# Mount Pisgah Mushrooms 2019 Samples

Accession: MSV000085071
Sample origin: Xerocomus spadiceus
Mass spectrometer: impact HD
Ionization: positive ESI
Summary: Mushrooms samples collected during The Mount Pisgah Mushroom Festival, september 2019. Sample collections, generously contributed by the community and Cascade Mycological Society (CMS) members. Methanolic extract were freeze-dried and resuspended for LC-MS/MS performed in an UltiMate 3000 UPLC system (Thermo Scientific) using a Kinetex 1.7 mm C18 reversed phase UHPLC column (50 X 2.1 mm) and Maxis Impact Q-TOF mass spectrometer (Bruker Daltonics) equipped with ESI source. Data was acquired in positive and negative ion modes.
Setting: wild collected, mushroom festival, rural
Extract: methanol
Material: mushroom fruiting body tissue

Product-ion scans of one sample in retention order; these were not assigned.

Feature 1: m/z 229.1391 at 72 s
Weak (up to 15%): 117.0491, 127.0076, 146.0396, 185.0182. Medium (15 to 50%): 70.0344, 86.0670. Strong (over 50%): 116.0452.

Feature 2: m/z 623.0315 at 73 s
Weak (up to 15%): 331.9422, 413.9723, 415.9657, 455.9825. Medium (15 to 50%): 393.9641, 475.9897, 477.9848, 558.0145. Strong (over 50%): 540.0049, 623.0315.

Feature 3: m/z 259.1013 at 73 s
Weak (up to 15%): 126.0004, 130.0273, 173.0868. Medium (15 to 50%): 84.0155, 127.0084, 130.0403, 185.0783, 186.0865. Strong (over 50%): 143.0505, 159.0708.

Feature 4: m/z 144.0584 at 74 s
Weak (up to 15%): 116.0322, 118.0412, 129.0308. Medium (15 to 50%): 91.0259, 127.0298, 128.0257, 142.0415. Strong (over 50%): 115.0287, 117.0342, 144.0579.

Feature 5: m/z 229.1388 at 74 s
Weak (up to 15%): 72.0495, 87.0701, 103.0288, 117.0483, 127.0094, 146.0373. Medium (15 to 50%): 70.0342, 86.0676, 105.0434. Strong (over 50%): 116.0450.

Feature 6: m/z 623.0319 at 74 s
Weak (up to 15%): 413.9706, 415.9661, 455.9831, 541.0048. Medium (15 to 50%): 393.9643, 475.9887, 477.9853, 558.0150. Strong (over 50%): 540.0037, 623.0313.

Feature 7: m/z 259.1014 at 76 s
Weak (up to 15%): 84.0156, 125.9993. Medium (15 to 50%): 127.0087, 130.0271, 130.0395, 144.0569, 185.0786, 186.0866. Strong (over 50%): 143.0503, 159.0704.

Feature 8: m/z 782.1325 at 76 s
Weak (up to 15%): 145.0612. Medium (15 to 50%): 161.0862, 622.0291. Strong (over 50%): 144.0582.

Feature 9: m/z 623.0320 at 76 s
Weak (up to 15%): 413.9706, 415.9654, 541.0034. Medium (15 to 50%): 393.9655, 455.9825, 475.9903, 477.9845, 558.0142. Strong (over 50%): 540.0038, 623.0317.

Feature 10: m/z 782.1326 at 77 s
Weak (up to 15%): 145.0619. Medium (15 to 50%): 161.0865, 622.0287. Strong (over 50%): 144.0583.

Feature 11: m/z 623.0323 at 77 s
Weak (up to 15%): 331.9435, 393.9649, 413.9706, 415.9656, 455.9832. Medium (15 to 50%): 475.9918, 477.9839, 558.0145. Strong (over 50%): 540.0037, 623.0319.

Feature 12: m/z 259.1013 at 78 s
Weak (up to 15%): 125.9994. Medium (15 to 50%): 84.0161, 127.0090, 144.0562, 173.0886, 185.0793, 186.0862, 226.0950. Strong (over 50%): 143.0506, 159.0701.

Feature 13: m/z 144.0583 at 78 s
Weak (up to 15%): 89.0103, 90.0182, 128.0275. Medium (15 to 50%): 91.0260, 116.0339, 127.0301, 142.0427. Strong (over 50%): 115.0289, 117.0335, 144.0577.

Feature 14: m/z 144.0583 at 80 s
Weak (up to 15%): 103.0270, 118.0384, 128.0269. Medium (15 to 50%): 91.0260, 116.0348, 127.0301, 142.0423. Strong (over 50%): 115.0287, 117.0339, 144.0575.

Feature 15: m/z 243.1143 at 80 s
Weak (up to 15%): 170.0743, 209.0901, 220.0707, 221.0788, 226.1188. Medium (15 to 50%): 84.0153, 130.0259, 148.0774, 237.1048. Strong (over 50%): 236.1031.

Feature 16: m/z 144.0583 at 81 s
Weak (up to 15%): 90.0192, 118.0388. Medium (15 to 50%): 91.0260, 116.0340, 127.0301, 128.0264, 142.0424. Strong (over 50%): 115.0288, 117.0340, 144.0577.

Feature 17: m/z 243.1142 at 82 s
Weak (up to 15%): 209.0892, 220.0714, 221.0784, 226.1173. Medium (15 to 50%): 84.0154, 130.0263, 148.0774, 170.0739, 237.1057. Strong (over 50%): 236.1029.

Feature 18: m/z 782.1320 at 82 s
Weak (up to 15%): 145.0609. Medium (15 to 50%): 161.0862, 622.0307. Strong (over 50%): 144.0582.

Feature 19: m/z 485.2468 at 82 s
Medium (15 to 50%): 159.0708, 319.1439, 336.1725, 337.1581, 396.2323, 442.2599. Strong (over 50%): 236.1031, 312.2073, 365.1516, 441.2556.

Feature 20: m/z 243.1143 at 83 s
Weak (up to 15%): 159.0705, 209.0895, 221.0777, 226.1183. Medium (15 to 50%): 84.0154, 130.0265, 148.0774, 170.0740, 237.1066. Strong (over 50%): 236.1027.

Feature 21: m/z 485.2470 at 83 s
Medium (15 to 50%): 159.0708, 307.1434, 336.1709, 337.1581, 396.2331, 442.2585. Strong (over 50%): 236.1028, 312.2080, 365.1518, 441.2550.

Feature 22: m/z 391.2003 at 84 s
Weak (up to 15%): 116.0455, 128.0842, 129.0796, 164.0866, 309.1685. Medium (15 to 50%): 212.1105, 231.1250, 307.1533, 355.1764. Strong (over 50%): 230.1233.

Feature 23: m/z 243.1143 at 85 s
Weak (up to 15%): 130.0260, 159.0704, 209.0894, 221.0780, 226.1179, 237.1065. Medium (15 to 50%): 84.0153, 148.0773, 170.0738. Strong (over 50%): 236.1028.

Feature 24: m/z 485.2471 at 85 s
Medium (15 to 50%): 159.0704, 319.1448, 336.1731, 380.1624, 442.2593. Strong (over 50%): 236.1029, 312.2071, 337.1569, 365.1537, 441.2556.

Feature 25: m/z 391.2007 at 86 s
Weak (up to 15%): 164.0881, 194.0978, 231.1250, 309.1674, 373.1887. Medium (15 to 50%): 116.0457, 212.1114, 307.1530, 355.1767. Strong (over 50%): 230.1229.

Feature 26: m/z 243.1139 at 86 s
Weak (up to 15%): 130.0268, 170.0741, 209.0895, 220.0704, 226.1173. Medium (15 to 50%): 84.0157, 148.0779, 221.0777, 237.1064. Strong (over 50%): 236.1031.

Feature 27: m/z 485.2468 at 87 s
Medium (15 to 50%): 319.1444, 336.1735, 337.1557, 382.1803, 396.2319, 442.2596. Strong (over 50%): 236.1037, 312.2083, 365.1529, 441.2559.

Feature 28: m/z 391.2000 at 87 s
Weak (up to 15%): 116.0447, 229.1382, 231.1260, 308.1587, 373.1912. Medium (15 to 50%): 164.0865, 212.1104, 307.1537, 355.1775. Strong (over 50%): 230.1229.

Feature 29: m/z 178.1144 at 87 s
Weak (up to 15%): 121.0515, 130.0408, 133.0518, 134.0740, 135.0693, 148.0758. Medium (15 to 50%): 150.0895, 161.0876, 178.1148. Strong (over 50%): 149.0855.

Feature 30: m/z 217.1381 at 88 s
Weak (up to 15%): 91.0288, 105.0436, 124.9930, 165.0270, 202.1110. Medium (15 to 50%): 85.0006, 127.0097, 200.1092. Strong (over 50%): 84.0153, 130.0255.

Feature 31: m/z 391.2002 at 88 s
Weak (up to 15%): 116.0454, 164.0887, 229.1368, 231.1257, 308.1586, 373.1882. Medium (15 to 50%): 212.1109, 307.1551, 355.1758. Strong (over 50%): 230.1231.

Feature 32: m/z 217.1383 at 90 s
Weak (up to 15%): 83.0332, 85.0005, 85.0188, 88.0852, 102.0274, 127.0082, 171.1298. Strong (over 50%): 84.0156, 130.0255, 200.1102.

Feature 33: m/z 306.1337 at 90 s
Weak (up to 15%): 84.0149, 132.0204, 132.0568, 161.0581, 177.0827, 215.1019, 243.0981, 289.1060. Strong (over 50%): 160.0546.

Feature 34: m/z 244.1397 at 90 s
Weak (up to 15%): 101.0330, 130.0408, 157.0520, 168.0495, 169.0602, 183.0716. Medium (15 to 50%): 83.0193, 185.0612, 236.1028. Strong (over 50%): 84.9993.

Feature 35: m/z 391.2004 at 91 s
Weak (up to 15%): 110.0457, 210.0943, 213.1162, 231.1253, 242.0870. Medium (15 to 50%): 164.0860, 212.1118, 307.1530, 355.1764. Strong (over 50%): 230.1230.

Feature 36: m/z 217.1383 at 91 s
Weak (up to 15%): 84.9996, 88.0847, 102.0273, 112.0147, 127.0076, 171.1303. Medium (15 to 50%): 200.1099. Strong (over 50%): 84.0152, 130.0261.

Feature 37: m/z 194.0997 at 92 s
Weak (up to 15%): 103.0272, 105.0169, 106.0438, 133.0523, 151.0631. Strong (over 50%): 105.0432.

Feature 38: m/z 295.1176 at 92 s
Medium (15 to 50%): 84.0162, 118.0397, 130.0408, 136.0532, 146.0381, 148.0534, 186.0734, 216.0836. Strong (over 50%): 120.0560, 188.0890.

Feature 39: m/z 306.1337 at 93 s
Weak (up to 15%): 84.0154, 132.0210, 132.0572, 142.0419, 161.0580, 177.0824, 215.1011, 243.0976, 289.1062. Strong (over 50%): 160.0547.

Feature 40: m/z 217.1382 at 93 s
Weak (up to 15%): 88.0838, 94.9858, 102.0290, 131.0270, 170.0553, 171.1270. Medium (15 to 50%): 169.0544, 200.1082. Strong (over 50%): 84.0159, 130.0259.

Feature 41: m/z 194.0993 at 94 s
Weak (up to 15%): 79.0244, 105.0172, 106.0454, 133.0538, 134.0737, 135.0216, 151.0670, 162.0943. Medium (15 to 50%): 103.0277. Strong (over 50%): 105.0434.

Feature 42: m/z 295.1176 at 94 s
Medium (15 to 50%): 118.0400, 146.0381, 186.0729, 188.0875, 189.0544, 232.0827. Strong (over 50%): 120.0559, 130.0415, 136.0522, 148.0526.

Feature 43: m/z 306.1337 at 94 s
Weak (up to 15%): 132.0212, 132.0574, 142.0421, 161.0578, 177.0826, 215.1006, 243.0977, 265.1780, 289.1043. Strong (over 50%): 160.0547.

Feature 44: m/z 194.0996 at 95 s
Weak (up to 15%): 77.0082, 79.0242, 106.0463, 133.0527, 135.0204, 151.0661. Medium (15 to 50%): 103.0275. Strong (over 50%): 105.0437.

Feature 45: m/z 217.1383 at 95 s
Weak (up to 15%): 102.0258, 126.0002, 132.0560, 143.0470, 145.0584, 171.0714, 200.1087. Medium (15 to 50%): 84.0158, 130.0269. Strong (over 50%): 144.0576.

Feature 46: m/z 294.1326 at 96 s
Weak (up to 15%): 84.0151, 137.0539, 142.0271. Medium (15 to 50%): 118.0404, 120.0565, 146.0378. Strong (over 50%): 130.0403, 136.0520, 148.0531, 188.0519.

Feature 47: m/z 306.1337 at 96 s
Weak (up to 15%): 84.0164, 132.0206, 132.0573, 161.0587, 222.1320, 243.0974, 265.1776, 289.1066. Medium (15 to 50%): 177.0833. Strong (over 50%): 160.0547.

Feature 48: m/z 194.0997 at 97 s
Weak (up to 15%): 77.0073, 79.0252, 91.0278, 106.0464, 133.0526, 135.0189, 151.0643. Medium (15 to 50%): 103.0263. Strong (over 50%): 105.0431.

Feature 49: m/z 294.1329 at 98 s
Weak (up to 15%): 170.0395. Medium (15 to 50%): 118.0400, 120.0191, 120.0562, 130.0416, 144.0579, 146.0390. Strong (over 50%): 136.0521, 148.0537, 188.0523.

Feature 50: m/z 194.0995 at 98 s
Weak (up to 15%): 77.0086, 79.0250, 103.0280, 106.0439, 120.0579, 133.0526, 135.0237, 151.0650, 158.0500. Strong (over 50%): 105.0432.

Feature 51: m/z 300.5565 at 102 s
Weak (up to 15%): 127.0065. Medium (15 to 50%): 126.0001, 149.0012, 150.0083, 170.0542, 229.0726, 242.0428, 270.0385. Strong (over 50%): 185.0790, 298.0346.

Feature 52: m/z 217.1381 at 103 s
Weak (up to 15%): 84.9993, 88.0839, 102.0280, 143.0507, 171.1288, 201.1126. Medium (15 to 50%): 130.0260. Strong (over 50%): 84.0154, 144.0584, 200.1102.

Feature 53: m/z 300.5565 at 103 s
Weak (up to 15%): 176.9981. Medium (15 to 50%): 126.0000, 127.0071, 149.0011, 170.0538, 229.0720, 270.0386. Strong (over 50%): 185.0791, 242.0425, 298.0355.

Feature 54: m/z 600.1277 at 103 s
Medium (15 to 50%): 185.0793, 301.0156, 423.0562, 453.0684, 480.0526, 539.1283, 557.1403. Strong (over 50%): 479.0504, 538.1257, 556.1362.

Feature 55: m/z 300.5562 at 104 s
Weak (up to 15%): 176.9990, 186.0833, 229.0721. Medium (15 to 50%): 126.0005, 149.0010, 170.0547, 270.0395. Strong (over 50%): 185.0790, 242.0424, 298.0360.

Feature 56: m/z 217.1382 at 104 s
Weak (up to 15%): 71.0553, 105.0440, 131.0308, 143.0494, 171.1291. Medium (15 to 50%): 88.0834. Strong (over 50%): 84.0155, 130.0261, 144.0580, 200.1098.

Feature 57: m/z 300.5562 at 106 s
Weak (up to 15%): 150.0082. Medium (15 to 50%): 149.0012, 170.0543, 176.9986, 229.0719, 270.0389. Strong (over 50%): 126.0002, 185.0794, 242.0426, 298.0354.

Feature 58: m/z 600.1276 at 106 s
Medium (15 to 50%): 127.0080, 185.0790, 301.0167, 453.0697, 480.0535, 539.1285, 557.1396. Strong (over 50%): 479.0496, 538.1254, 556.1366.

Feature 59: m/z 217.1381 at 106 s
Weak (up to 15%): 70.0340, 140.0495, 174.1091. Medium (15 to 50%): 79.0253, 105.0427, 130.0255, 169.0571, 200.1098. Strong (over 50%): 84.0158, 144.0577.

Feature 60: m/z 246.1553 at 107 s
Weak (up to 15%): 110.0447, 129.0815, 141.0775, 156.0827, 186.1310, 187.0757, 246.1536. Medium (15 to 50%): 84.0509, 144.0785. Strong (over 50%): 84.9999.

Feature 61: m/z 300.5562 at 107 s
Weak (up to 15%): 186.0843. Medium (15 to 50%): 149.0012, 170.0545, 176.9991, 229.0714, 270.0392. Strong (over 50%): 126.0003, 185.0791, 242.0426, 298.0355.

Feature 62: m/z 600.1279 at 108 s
Medium (15 to 50%): 127.0084, 185.0789, 301.0162, 480.0526, 512.1440, 539.1278, 557.1395. Strong (over 50%): 479.0510, 538.1246, 556.1360.

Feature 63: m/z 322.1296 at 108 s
Weak (up to 15%): 84.0148, 138.0320. Medium (15 to 50%): 118.0391, 130.0276, 130.0410, 158.0388, 164.0497, 176.0513. Strong (over 50%): 136.0522, 148.0536.

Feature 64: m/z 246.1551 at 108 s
Weak (up to 15%): 84.0515, 91.0234, 105.0434, 110.0440, 144.0777, 176.1106, 186.1264, 187.0773, 246.1516. Strong (over 50%): 84.9994.

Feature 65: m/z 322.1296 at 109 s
Weak (up to 15%): 84.0153, 96.0168, 138.0322, 164.0517, 176.0506. Medium (15 to 50%): 118.0402, 130.0403, 158.0393. Strong (over 50%): 136.0523, 148.0538.

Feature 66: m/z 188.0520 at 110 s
Weak (up to 15%): 118.0443, 141.0265, 143.0455, 144.0643. Medium (15 to 50%): 116.0241, 140.0272. Strong (over 50%): 115.0286, 142.0425, 170.0397.

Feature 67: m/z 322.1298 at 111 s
Weak (up to 15%): 84.0157, 96.0163, 138.0313, 158.0394, 164.0494, 176.0510. Medium (15 to 50%): 118.0405, 130.0406. Strong (over 50%): 136.0525, 148.0534.

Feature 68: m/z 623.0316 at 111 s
Weak (up to 15%): 413.9691, 415.9656, 535.0383. Medium (15 to 50%): 393.9632, 455.9811, 475.9889, 477.9851, 558.0149. Strong (over 50%): 540.0037, 623.0315.

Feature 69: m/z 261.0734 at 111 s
Weak (up to 15%): 115.0282, 145.0542, 171.0434. Medium (15 to 50%): 142.0425, 188.0512. Strong (over 50%): 170.0396.

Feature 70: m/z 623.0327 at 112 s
Weak (up to 15%): 331.9431, 413.9710, 415.9669, 455.9816. Medium (15 to 50%): 393.9642, 475.9903, 477.9870, 558.0150. Strong (over 50%): 540.0041, 623.0326.

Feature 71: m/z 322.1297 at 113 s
Weak (up to 15%): 158.0380, 164.0507, 188.0510. Medium (15 to 50%): 118.0405, 130.0414, 138.0317, 146.0368, 176.0503. Strong (over 50%): 136.0522, 148.0533.

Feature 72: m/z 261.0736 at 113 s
Weak (up to 15%): 115.0293, 118.0403, 145.0539, 171.0429. Medium (15 to 50%): 142.0424, 188.0522. Strong (over 50%): 170.0399.

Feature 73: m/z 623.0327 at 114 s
Weak (up to 15%): 331.9440, 413.9706, 415.9656, 455.9830. Medium (15 to 50%): 393.9631, 475.9906, 477.9858, 558.0148. Strong (over 50%): 540.0044, 623.0314.

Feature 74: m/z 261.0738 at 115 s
Weak (up to 15%): 115.0284, 145.0529, 171.0448, 189.0546. Medium (15 to 50%): 142.0435, 188.0520. Strong (over 50%): 170.0394.

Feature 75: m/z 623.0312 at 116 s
Weak (up to 15%): 393.9626, 413.9708, 415.9672, 455.9818, 541.0076. Medium (15 to 50%): 475.9898, 477.9857, 558.0140. Strong (over 50%): 540.0035, 623.0308.

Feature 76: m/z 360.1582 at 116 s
Medium (15 to 50%): 130.0420, 180.0618, 185.0898, 188.0505, 194.0779, 243.1470, 255.0984. Strong (over 50%): 168.0596, 184.0918, 240.0869.

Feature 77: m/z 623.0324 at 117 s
Weak (up to 15%): 413.9723, 415.9667, 541.0062. Medium (15 to 50%): 393.9641, 455.9806, 475.9910, 477.9852, 558.0135. Strong (over 50%): 540.0038, 623.0316.

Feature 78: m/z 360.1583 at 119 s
Medium (15 to 50%): 130.0415, 180.0613, 188.0522, 194.0784, 243.1445, 316.1650. Strong (over 50%): 168.0600, 184.0930, 185.0901, 240.0863.

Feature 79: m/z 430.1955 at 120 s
Weak (up to 15%): 291.1020, 343.1252, 369.1958, 387.2036. Medium (15 to 50%): 127.0090, 310.1166, 328.1295, 386.2048. Strong (over 50%): 309.1166, 327.1269.

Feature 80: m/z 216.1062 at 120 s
Weak (up to 15%): 72.0129, 127.0078, 146.0219, 169.0568. Medium (15 to 50%): 81.9996, 151.0100, 170.0977, 216.1077. Strong (over 50%): 100.0124, 128.0098.

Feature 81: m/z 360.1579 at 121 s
Medium (15 to 50%): 168.0599, 169.0603, 180.0627, 185.0896, 194.0782, 243.1458, 255.1007, 316.1636. Strong (over 50%): 184.0931, 240.0863.

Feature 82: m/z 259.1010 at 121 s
Medium (15 to 50%): 84.0150, 126.0007, 130.0273, 185.0784, 189.0590, 209.0886. Strong (over 50%): 127.0077, 143.0501, 159.0701, 186.0855.

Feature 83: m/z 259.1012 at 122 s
Medium (15 to 50%): 84.0150, 130.0260, 185.0789, 189.0589, 209.0904, 230.0788. Strong (over 50%): 127.0083, 143.0501, 159.0705, 186.0871.

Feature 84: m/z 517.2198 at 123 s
Weak (up to 15%): 160.0727, 187.0902, 270.1111, 344.1789, 396.1393. Medium (15 to 50%): 268.0788, 474.2315. Strong (over 50%): 159.0705, 186.0866, 473.2285.

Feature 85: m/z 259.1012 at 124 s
Medium (15 to 50%): 84.0156, 130.0269, 185.0791, 209.0896, 210.0971, 225.0847. Strong (over 50%): 127.0085, 143.0502, 159.0709, 186.0867.

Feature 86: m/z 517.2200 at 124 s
Weak (up to 15%): 160.0728, 187.0896, 270.1098, 344.1797, 396.1426. Medium (15 to 50%): 268.0772, 474.2304. Strong (over 50%): 159.0703, 186.0870, 473.2284.

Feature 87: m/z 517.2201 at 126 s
Weak (up to 15%): 160.0731, 270.1097, 344.1814, 397.1270, 428.2086. Medium (15 to 50%): 268.0769, 474.2286. Strong (over 50%): 159.0703, 186.0872, 473.2285.

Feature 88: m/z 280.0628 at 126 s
Weak (up to 15%): 133.0529, 189.9957, 236.1598. Medium (15 to 50%): 148.0170, 161.0499, 207.0050, 253.0131. Strong (over 50%): 188.9928, 216.9901, 235.0022.

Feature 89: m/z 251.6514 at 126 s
Weak (up to 15%): 205.1197. Medium (15 to 50%): 84.0157, 84.0520, 86.0689, 106.0467, 122.0729, 129.0784, 143.0521. Strong (over 50%): 105.0429, 234.0960.

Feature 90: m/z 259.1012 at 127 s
Medium (15 to 50%): 84.0156, 130.0272, 130.0403, 185.0798, 189.0573, 209.0894. Strong (over 50%): 127.0081, 143.0503, 159.0709, 186.0868.

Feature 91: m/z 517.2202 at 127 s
Weak (up to 15%): 127.0077, 160.0723, 428.2035. Medium (15 to 50%): 268.0759, 270.1108, 344.1825, 474.2302. Strong (over 50%): 159.0701, 186.0873, 473.2277.

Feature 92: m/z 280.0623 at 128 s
Weak (up to 15%): 189.9943, 207.0031. Medium (15 to 50%): 133.0519, 148.0175, 161.0492, 236.1594, 253.0118. Strong (over 50%): 188.9929, 216.9904, 235.0000.

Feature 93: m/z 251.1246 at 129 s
Weak (up to 15%): 103.0277, 106.0458, 122.0719, 130.0259. Medium (15 to 50%): 84.0149, 234.0966. Strong (over 50%): 105.0434.

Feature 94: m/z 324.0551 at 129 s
Weak (up to 15%): 217.9920, 236.0041, 247.1310, 265.1407. Medium (15 to 50%): 148.0169, 207.0054, 253.0130. Strong (over 50%): 188.9929, 216.9897, 235.0014.

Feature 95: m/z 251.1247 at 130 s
Weak (up to 15%): 106.0469, 122.0716. Medium (15 to 50%): 84.0154, 234.0969. Strong (over 50%): 105.0433.

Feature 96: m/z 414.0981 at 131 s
Medium (15 to 50%): 127.0084, 265.0215, 275.0358, 334.1109, 348.1109, 370.1075. Strong (over 50%): 185.0790, 302.0242, 332.0640, 361.0994.

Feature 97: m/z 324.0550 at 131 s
Weak (up to 15%): 120.0553, 265.1419. Medium (15 to 50%): 148.0162, 207.0036, 237.1448, 247.1293, 253.0135. Strong (over 50%): 188.9932, 216.9896, 235.0017.

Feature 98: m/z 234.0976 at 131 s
Weak (up to 15%): 146.9674, 164.9796, 174.0241, 234.0945. Medium (15 to 50%): 121.0039, 131.0125, 148.0176, 216.9912. Strong (over 50%): 105.0437, 188.9924.

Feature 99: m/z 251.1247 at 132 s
Weak (up to 15%): 103.0279, 106.0469, 122.0719, 234.0965. Medium (15 to 50%): 84.0154. Strong (over 50%): 105.0434.

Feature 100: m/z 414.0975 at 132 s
Medium (15 to 50%): 126.0001, 127.0083, 265.0209, 301.0168, 334.1110, 348.1105. Strong (over 50%): 185.0789, 302.0236, 332.0636, 361.1004.
